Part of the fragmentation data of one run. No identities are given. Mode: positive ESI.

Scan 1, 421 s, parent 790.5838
Ion m/z:
89.060,117.095,133.084,135.105,137.132,140.071,177.113,217.189,219.121,221.150,227.129,232.133,252.134,265.155,307.152,311.300,313.269,321.239,349.260,377.228,397.280,420.093,428.249,444.804,489.309,549.338,558.184,586.817,609.148,617.380,617.805,680.128,733.418,756.478,765.103,790.577
rel_int:
31,26,61,20,21,27,20,21,31,21,21,27,21,30,20,50,25,24,20,25,20,31,20,24,24,26,21,20,20,20,20,23,30,25,23,100

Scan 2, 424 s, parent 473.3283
Ion m/z:
80.053,85.100,89.059,89.073,91.077,133.086,135.100,136.107,142.090,161.117,166.088,177.117,190.124,200.157,217.098,221.142,225.165,239.152,241.142,254.148,265.169,276.154,315.288,327.206,333.199,345.755,351.210,365.126,373.711,437.218,457.390,461.830,462.336,462.827,471.242,473.332
rel_int:
44,38,44,29,41,100,29,36,31,35,33,61,41,36,29,37,37,31,42,29,75,32,66,41,37,44,29,31,38,31,32,41,31,39,39,38

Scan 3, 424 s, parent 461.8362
Ion m/z:
82.942,87.095,89.060,95.870,133.083,141.818,149.099,161.135,173.093,177.115,178.119,189.109,208.127,214.997,266.172,274.245,277.188,294.273,298.160,315.288,322.869,333.290,343.231,362.222,362.718,365.343,373.704,387.110,391.339,391.882,399.335,402.221,436.919,443.191,443.342,461.833
rel_int:
29,33,56,32,100,34,45,41,40,55,21,31,32,21,31,40,31,35,51,42,29,30,26,44,84,25,45,30,23,23,23,32,25,31,29,41

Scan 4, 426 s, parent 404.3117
Ion m/z:
85.101,89.059,102.063,113.129,118.055,133.088,141.163,161.117,166.088,168.109,175.840,177.107,183.207,186.113,188.101,198.190,232.124,265.164,271.268,274.190,289.275,291.198,296.181,296.679,304.704,307.178,323.230,345.226,356.212,372.229,387.780,393.233,394.234,395.799,396.293,398.279
rel_int:
100,97,43,44,36,59,31,35,34,36,32,51,54,44,46,31,51,36,34,66,34,39,89,39,38,43,32,36,41,39,50,34,44,33,86,41

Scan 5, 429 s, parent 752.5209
Ion m/z:
125.058,131.087,151.108,250.073,277.194,310.246,311.291,335.682,346.875,377.294,385.841,387.255,414.808,435.279,505.406,506.743,509.836,515.327,538.982,557.306,563.348,605.405,614.316,711.951,714.467,734.404,735.454,735.508,748.456,749.293,749.441,749.576,750.034,750.452,750.491,752.529
rel_int:
35,42,36,38,38,30,39,31,31,30,36,31,45,47,31,36,59,31,31,46,35,34,33,40,37,31,32,34,43,44,41,37,35,49,42,100

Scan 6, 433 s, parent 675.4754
Ion m/z:
89.062,109.102,130.101,133.091,179.068,208.853,243.155,244.182,245.134,273.184,283.164,292.159,304.211,313.276,314.230,316.171,327.206,327.235,333.159,372.287,381.184,406.814,438.870,439.346,469.337,498.809,499.324,521.701,542.880,543.306,545.305,612.479,672.502,673.451,673.492,675.478
rel_int:
27,27,26,24,23,22,25,25,22,25,27,23,26,22,26,23,23,25,23,29,28,26,26,24,27,38,25,31,23,22,23,23,24,34,29,100

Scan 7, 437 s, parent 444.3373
Ion m/z:
90.974,125.098,129.060,205.189,209.129,209.155,217.930,233.164,239.182,248.078,267.194,270.895,277.320,308.292,310.215,311.259,325.303,327.112,331.116,350.681,399.244,399.343,427.352,444.341
rel_int:
18,14,27,12,14,13,14,7,20,19,13,13,22,13,12,6,12,28,9,21,10,18,17,100

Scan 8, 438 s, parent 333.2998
Ion m/z:
82.951,89.058,100.083,105.030,125.029,133.086,148.863,149.055,151.099,190.915,197.925,234.072,240.136,267.230,291.232
rel_int:
39,55,56,70,24,82,23,52,100,35,41,59,32,36,40

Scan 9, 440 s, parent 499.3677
Ion m/z:
80.056,83.086,86.104,91.075,96.092,102.067,107.084,133.086,134.090,141.170,177.110,183.097,190.018,199.129,221.142,231.156,252.161,254.152,265.169,306.734,340.210,349.777,353.202,384.242,384.737,385.052,391.351,392.755,438.221,482.849,490.862,491.360,491.859,492.366,492.860,493.854
rel_int:
46,49,32,35,31,47,31,80,39,32,58,41,31,35,44,32,41,33,44,33,100,37,34,75,72,32,34,40,32,34,73,72,59,35,32,37

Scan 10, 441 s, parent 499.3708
Ion m/z:
89.059,113.129,124.081,133.086,141.165,143.071,155.095,177.111,199.126,221.137,243.149,254.141,274.701,285.277,295.685,296.193,305.753,309.192,330.230,350.279,384.238,384.301,384.738,392.747,393.246,395.221,395.736,395.823,460.819,482.844,490.860,491.359,491.863,493.339,493.849,499.366
rel_int:
85,21,28,75,15,16,15,34,20,25,22,38,19,20,15,25,26,16,15,24,74,16,41,28,17,22,23,16,15,15,100,58,21,27,17,23

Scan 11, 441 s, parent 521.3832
Ion m/z:
89.061,102.065,117.094,125.140,127.147,133.087,153.089,177.113,210.128,221.140,234.154,249.172,260.154,267.175,296.189,306.751,310.309,322.127,328.260,332.231,345.215,349.784,350.272,377.275,382.957,414.763,415.249,417.241,463.246,491.854,512.868,513.370,513.870,515.343,519.401,521.383
rel_int:
100,47,52,35,37,74,37,42,37,48,47,45,38,47,51,35,37,43,44,46,42,47,49,42,55,51,41,58,36,49,89,45,60,34,37,78

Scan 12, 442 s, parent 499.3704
Ion m/z:
89.062,102.067,133.086,141.075,149.091,175.097,177.112,188.109,197.226,222.945,239.164,243.152,263.235,283.180,286.277,296.740,297.241,310.225,317.700,323.269,342.881,353.233,362.952,371.788,377.208,381.274,384.744,392.744,395.220,422.778,468.842,490.850,491.362,493.327,493.840,496.420
rel_int:
82,50,45,32,40,39,100,33,41,43,36,37,32,45,34,42,32,36,40,31,45,35,39,43,38,38,76,81,32,33,39,82,99,33,43,47

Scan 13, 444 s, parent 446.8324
Ion m/z:
82.945,85.107,89.057,102.065,107.078,131.036,133.086,160.112,177.108,188.109,197.234,199.126,221.141,222.141,232.123,241.249,265.167,287.175,293.196,295.126,309.683,311.295,313.289,315.157,321.278,325.206,325.320,328.260,340.200,340.712,365.232,369.007,376.888,439.257,444.356,444.526
rel_int:
42,47,77,38,39,32,72,28,32,48,30,32,45,46,29,36,29,40,33,46,41,56,29,30,33,28,39,39,100,44,50,30,32,27,45,28

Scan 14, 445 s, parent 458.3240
Ion m/z:
89.060,114.133,116.016,127.150,133.026,133.086,134.016,153.094,166.088,177.110,178.119,188.103,222.135,254.142,287.886,328.282,331.177,341.252,342.726,348.321,349.223,351.198,351.700,355.237,358.226,421.230,443.266,447.337,447.829,448.281,448.332,449.313,449.823,456.347,458.325
rel_int:
42,30,22,32,30,96,26,26,30,33,28,100,30,43,30,27,22,23,25,22,34,71,36,26,27,28,30,40,23,23,58,33,26,23,34

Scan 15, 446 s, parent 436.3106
Ion m/z:
89.060,113.129,133.087,200.123,210.124,221.138,254.135,266.061,269.187,273.263,279.828,285.161,319.200,329.182,329.685,334.859,339.308,350.015,361.953,367.275,381.308,392.889,393.201,393.804,417.367,419.367,421.359,425.326,425.820,427.301,427.787,436.316
rel_int:
40,50,56,43,53,35,48,33,44,66,59,57,41,100,49,37,80,37,33,51,58,40,41,47,49,38,44,85,52,83,46,54

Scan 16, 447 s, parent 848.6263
Ion m/z:
96.920,133.088,177.112,217.159,237.163,263.955,295.232,299.235,312.301,326.167,342.134,353.886,408.166,414.250,427.298,429.360,432.314,432.847,467.366,481.325,487.323,510.375,511.291,517.305,585.372,585.820,588.831,632.346,669.443,703.405,788.584,807.999,829.525,830.630,831.633,848.623
rel_int:
46,46,40,53,41,43,43,48,41,35,36,42,36,44,48,35,35,47,54,36,36,41,43,54,36,39,50,38,44,42,50,49,37,50,40,100

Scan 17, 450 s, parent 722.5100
Ion m/z:
99.043,123.115,125.102,151.115,177.091,198.075,216.111,281.133,329.305,330.305,332.237,351.213,367.221,368.281,369.257,381.366,401.231,425.225,431.335,457.376,474.289,514.983,533.329,562.333,566.891,599.169,668.594,700.923,702.550,704.949,706.417,718.543,719.134,719.543,720.519,722.509
rel_int:
9,11,11,10,10,9,10,9,9,8,10,10,9,11,16,11,15,12,11,10,8,9,10,8,12,12,10,9,11,8,9,16,12,10,12,100

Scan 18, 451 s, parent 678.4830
Ion m/z:
89.058,97.098,111.085,119.088,127.149,134.085,135.098,142.173,157.092,167.145,194.976,199.123,201.151,211.097,217.945,255.220,256.060,269.996,292.145,306.859,307.158,307.204,313.258,340.177,350.777,411.309,436.324,468.652,470.302,472.922,520.788,617.344,624.920,647.463,675.538,678.485
rel_int:
9,7,8,8,7,6,7,8,7,8,6,7,7,5,7,8,6,5,6,7,6,6,6,7,5,7,5,5,6,7,7,7,7,6,6,100

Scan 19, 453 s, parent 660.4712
Ion m/z:
97.098,107.068,113.055,115.078,146.097,177.110,180.229,183.061,217.159,244.139,245.230,265.164,267.185,272.898,291.175,297.184,298.345,301.140,312.751,340.217,349.167,349.234,357.294,361.862,386.814,391.988,439.365,450.304,453.317,531.128,591.440,651.953,652.980,653.497,657.452,660.467
rel_int:
66,73,61,59,81,59,67,81,87,64,64,67,69,98,64,73,54,53,60,82,54,59,55,58,62,64,62,53,69,66,73,65,65,61,71,100

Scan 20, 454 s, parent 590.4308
Ion m/z:
121.046,133.086,135.098,143.106,196.033,199.132,212.129,228.128,287.206,319.204,325.206,348.896,352.933,363.972,387.185,393.358,411.829,432.980,449.027,449.242,452.390,467.788,489.005,518.201,519.106,520.162,534.395,553.396,558.414,578.356,580.481,583.988,586.407,587.483,588.421,590.429
rel_int:
12,11,12,14,10,10,14,9,9,13,11,11,9,11,10,9,10,13,10,11,11,10,10,9,11,10,9,12,8,14,9,9,9,9,12,100

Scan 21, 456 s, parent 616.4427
Ion m/z:
97.100,102.065,109.099,127.160,133.085,135.121,140.069,173.103,181.127,193.160,208.129,230.156,243.121,251.196,256.180,264.733,285.218,287.239,311.294,337.301,403.241,403.281,412.842,418.329,425.295,436.328,462.257,478.755,503.303,581.377,598.269,598.396,601.390,607.916,608.435,616.444
rel_int:
67,61,58,53,53,57,47,51,60,60,86,100,68,62,56,50,58,48,59,59,63,54,70,49,63,63,84,48,56,52,58,62,56,61,56,60

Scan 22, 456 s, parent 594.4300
Ion m/z:
89.059,89.073,99.114,124.082,131.073,133.086,134.084,135.104,140.066,144.073,146.089,166.088,168.105,177.115,211.240,221.138,227.129,232.128,287.178,298.166,312.754,313.757,334.769,381.285,391.322,411.365,415.233,422.822,427.298,456.773,563.932,577.352,585.916,586.404,586.917,588.893
rel_int:
23,27,23,27,25,100,21,20,32,24,25,20,27,95,19,25,23,20,31,23,19,19,28,26,20,35,24,34,22,28,31,30,68,33,23,34

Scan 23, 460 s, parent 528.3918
Ion m/z:
85.102,89.066,102.069,111.075,132.079,133.085,139.817,177.115,199.126,201.188,205.143,210.110,213.879,222.153,252.153,276.152,279.137,287.169,295.174,301.306,309.690,333.192,379.297,414.761,415.263,417.239,426.252,457.343,466.838,499.369,519.878,520.375,520.503,522.362,522.850,528.392
rel_int:
21,23,26,22,24,84,21,39,19,18,18,22,18,21,27,21,18,19,18,22,20,18,21,22,24,26,20,22,19,22,100,37,22,20,23,32

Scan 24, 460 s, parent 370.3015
Ion m/z:
111.079,118.081,149.133,176.127,217.074,218.230,261.905,273.178,311.287,311.312,312.302,325.325,333.893,337.882,354.994,365.673,368.038,368.339,368.429,368.751,370.301
rel_int:
12,10,13,13,13,13,11,8,7,7,6,7,6,7,8,4,5,9,7,5,100

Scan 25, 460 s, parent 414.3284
Ion m/z:
101.983,114.089,125.060,136.035,173.096,179.150,184.882,213.031,228.125,277.237,286.842,293.929,297.289,297.313,310.839,311.003,330.863,397.098,408.026,414.330
rel_int:
3,19,29,23,18,32,15,24,26,23,26,27,32,21,26,13,19,43,22,100

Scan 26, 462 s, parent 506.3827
Ion m/z:
89.058,97.102,102.064,109.102,133.088,135.003,155.108,161.114,177.113,181.095,195.021,203.178,208.009,221.141,271.210,286.704,287.179,299.211,309.193,340.206,353.232,393.233,449.364,468.162,476.305,481.256,491.378,497.871,498.365,498.858,500.347,500.850,504.305,504.340,504.388,506.390
rel_int:
35,55,40,52,100,35,54,33,33,37,30,36,39,54,49,38,43,34,38,44,48,42,36,41,69,32,33,66,35,39,39,42,38,47,32,35

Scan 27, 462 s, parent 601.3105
Ion m/z:
140.076,157.125,158.984,175.134,177.115,179.068,259.036,260.052,269.050,269.236,273.168,275.136,315.096,316.112,343.322,357.873,371.217,377.298,381.204,427.353,437.334,443.350,471.182,482.822,499.249,509.405,513.069,518.722,538.438,545.208,545.268,574.372,583.378,598.447,598.486,601.312
rel_int:
34,26,28,30,29,37,35,28,22,27,39,22,74,30,24,33,32,26,30,29,24,26,25,26,23,35,22,28,28,22,26,28,30,30,69,100

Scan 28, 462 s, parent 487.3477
Ion m/z:
89.061,117.090,133.086,133.106,134.088,140.064,144.078,152.102,163.101,166.091,177.113,188.102,208.141,210.118,243.149,266.178,315.231,340.713,355.946,357.297,362.221,370.732,371.233,373.204,421.234,452.323,454.338,455.343,475.855,476.350,476.846,477.851,478.833,479.343,483.259,487.351
rel_int:
56,34,78,37,30,42,72,36,30,36,59,46,52,37,33,31,33,42,44,33,33,51,52,30,32,30,43,32,100,56,37,35,59,48,30,55

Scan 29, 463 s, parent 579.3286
Ion m/z:
133.086,154.006,161.006,162.974,180.990,190.050,191.005,207.007,219.005,234.996,237.058,242.988,262.995,267.178,275.915,280.268,304.975,319.190,327.138,351.288,363.911,375.131,393.132,401.718,408.331,420.333,449.195,476.301,505.248,506.256,519.252,523.250,524.165,541.478,576.045,579.331
rel_int:
25,29,26,31,22,27,36,39,32,48,33,24,100,26,23,24,22,26,33,25,26,27,25,46,25,30,32,22,26,25,27,24,23,25,25,55

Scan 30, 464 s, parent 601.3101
Ion m/z:
90.976,107.051,117.096,133.086,173.132,177.033,179.066,193.044,213.028,259.035,265.014,277.181,278.049,293.207,311.294,315.095,381.025,386.345,443.362,471.225,472.174,494.021,545.328,546.255,554.437,561.424,567.413,578.309,581.459,581.622,582.472,582.548,584.459,586.513,599.493,601.310
rel_int:
10,8,8,9,8,7,7,7,8,8,9,7,9,8,7,26,8,7,10,9,7,8,7,8,8,8,8,9,15,8,7,8,8,9,12,100

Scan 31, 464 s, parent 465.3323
Ion m/z:
83.085,85.103,89.060,132.953,133.090,137.067,146.099,155.098,163.147,166.101,175.094,177.113,189.092,210.116,232.133,243.155,254.158,255.275,283.201,299.294,310.695,340.723,341.217,349.331,351.191,351.219,351.699,359.763,413.340,429.298,435.843,453.834,454.340,454.846,456.317,456.822
rel_int:
45,34,73,28,33,33,34,29,29,33,31,25,37,31,56,27,28,35,31,33,31,35,59,36,36,51,46,33,29,28,27,30,67,30,100,41

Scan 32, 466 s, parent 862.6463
Ion m/z:
111.119,113.129,117.053,127.145,133.087,140.071,155.182,159.105,177.107,226.958,238.902,242.140,276.946,283.261,300.099,305.148,312.302,314.212,337.108,371.252,441.289,455.364,469.195,517.324,520.675,649.488,668.914,689.121,721.296,721.493,779.577,821.757,845.620,845.935,858.395,862.653
rel_int:
50,32,39,34,100,43,36,35,39,32,36,45,37,30,31,38,44,41,40,32,29,41,33,32,32,30,50,32,30,40,40,35,44,40,47,70

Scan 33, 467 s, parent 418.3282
Ion m/z:
89.062,109.064,117.090,133.090,139.073,144.989,157.065,166.089,188.107,195.138,197.111,210.110,216.943,221.156,233.191,233.224,243.162,265.162,281.157,283.167,296.181,296.679,299.301,307.169,343.330,352.914,357.320,367.763,405.368,409.820,410.304,410.332,415.242
rel_int:
46,34,38,52,40,28,58,62,65,41,42,45,49,27,60,42,58,48,33,41,100,42,36,39,37,47,52,32,25,32,55,38,26

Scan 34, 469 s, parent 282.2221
Ion m/z:
134.101,205.129,210.125,211.134,216.922,282.222
rel_int:
21,18,15,29,27,100

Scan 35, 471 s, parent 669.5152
Ion m/z:
117.090,125.102,133.085,134.092,161.117,170.124,177.110,183.102,190.926,211.241,217.159,222.147,263.167,265.167,283.167,299.289,300.292,307.204,328.213,339.268,343.318,364.913,372.221,384.799,410.773,450.840,459.269,468.338,468.794,527.319,549.361,624.060,626.479,655.032,658.981,669.521
rel_int:
23,26,65,42,20,24,63,20,23,20,21,21,22,21,20,30,21,21,21,21,33,23,22,23,23,19,21,23,21,23,20,25,21,20,25,100

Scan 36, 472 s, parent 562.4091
Ion m/z:
123.113,137.129,140.069,149.135,157.085,179.185,182.895,191.176,193.187,204.159,217.191,219.135,229.038,245.149,257.228,273.184,291.324,295.095,295.208,313.286,358.350,377.830,386.794,423.334,425.343,425.722,426.345,437.197,439.361,500.729,502.386,526.442,529.430,543.371,559.416,560.423
rel_int:
17,13,12,19,14,19,13,22,13,12,18,15,12,12,13,16,18,11,18,16,15,14,14,13,15,17,12,12,18,12,12,13,12,15,100,67

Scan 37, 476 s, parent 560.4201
Ion m/z:
158.967,161.129,179.124,182.086,216.913,223.129,224.062,230.147,276.156,282.809,288.923,309.686,313.282,316.157,319.232,329.284,331.065,348.250,369.301,385.329,386.305,421.793,428.265,486.364,499.395,511.763,519.292,543.297,548.895,549.417,551.861,557.475,558.409,558.467,558.818,560.424
rel_int:
8,12,15,12,11,11,11,17,21,11,9,16,13,13,9,8,10,13,11,10,12,12,20,11,13,8,8,11,16,13,9,10,8,16,13,100

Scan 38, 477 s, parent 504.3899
Ion m/z:
95.052,109.025,132.982,147.120,173.072,176.101,218.920,239.234,279.223,298.857,300.892,313.274,314.290,320.071,331.040,334.699,341.278,353.703,364.142,366.936,386.008,395.238,407.219,411.321,438.237,439.157,467.336,469.354,469.397,470.348,470.393,472.210,478.259,493.407,502.354
rel_int:
56,47,48,64,32,38,54,26,8,34,29,100,37,22,26,33,43,36,39,37,38,49,40,40,30,39,48,58,40,43,14,45,31,27,29

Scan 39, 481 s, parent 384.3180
Ion m/z:
80.946,111.079,136.074,158.972,165.093,179.153,200.028,201.038,205.018,217.115,231.053,241.141,243.118,252.879,257.072,261.143,267.133,271.049,272.813,273.125,274.082,324.360,327.220,338.348,341.182,345.171,359.195,367.275,368.398,377.012,384.313
rel_int:
21,16,20,26,21,19,22,14,16,18,31,15,21,17,28,16,30,30,3,27,11,26,24,22,15,23,54,18,16,17,100

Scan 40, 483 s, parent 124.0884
Ion m/z:
100.032,124.089
rel_int:
100,59

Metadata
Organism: Homo sapiens
MS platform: maXis
Study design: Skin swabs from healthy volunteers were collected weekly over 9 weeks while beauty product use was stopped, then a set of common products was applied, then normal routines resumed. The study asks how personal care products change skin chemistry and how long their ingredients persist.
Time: week 1.5
Material: skin swab, Foot
Method: C18 positive ESI, maXis Q-TOF
Treatment: no beauty products
Clinical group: healthy
Dataset: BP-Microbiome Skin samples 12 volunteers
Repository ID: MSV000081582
